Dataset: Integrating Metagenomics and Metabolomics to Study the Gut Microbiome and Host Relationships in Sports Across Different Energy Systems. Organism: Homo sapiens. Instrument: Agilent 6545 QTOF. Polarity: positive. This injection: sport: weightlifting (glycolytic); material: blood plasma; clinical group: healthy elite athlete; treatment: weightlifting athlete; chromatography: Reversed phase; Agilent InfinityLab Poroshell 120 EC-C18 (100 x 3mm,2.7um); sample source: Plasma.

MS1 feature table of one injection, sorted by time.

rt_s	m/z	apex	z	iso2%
705	616.285	1.8e3	1	60
705	655.213	1.4e3	-	-
705	567.306	1.2e3	-	-
706	653.217	2.6e3	-	-
706	90.948	2.6e3	-	-
706	102.092	2.4e3	-	-
706	748.541	1.3e3	-	-
707	184.099	5.3e3	-	-
707	704.517	2.1e3	1	-
707	534.355	2.1e3	-	-
707	286.311	2.0e3	-	-
708	528.310	8.0e3	-	-
708	621.274	7.5e3	1	-
708	240.269	6.1e3	-	-
708	564.324	5.7e3	1	22
708	504.345	4.8e3	1	-
708	611.246	4.2e3	1	39
708	660.490	3.0e3	1	-
708	1041.650	2.8e3	1	-
708	624.281	2.7e3	-	-
708	644.263	2.5e3	-	-
708	1067.699	2.2e3	-	-
708	605.278	1.9e3	-	-
708	645.268	1.8e3	1	-
708	1070.601	1.7e3	1	-
708	549.310	1.6e3	-	-
708	632.310	1.4e3	-	-
708	614.249	1.3e3	-	-
708	642.303	1.2e3	-	-
708	590.331	1.2e3	-	-
709	485.265	2.4e3	-	-
709	689.261	2.2e3	-	-
709	660.308	1.8e3	1	-
709	679.232	1.8e3	-	-
709	867.358	1.8e3	-	-
709	105.935	1.7e3	-	-
709	430.371	1.7e3	-	-
709	186.078	1.4e3	-	-
709	222.113	1.4e3	-	-
709	831.334	1.3e3	-	-
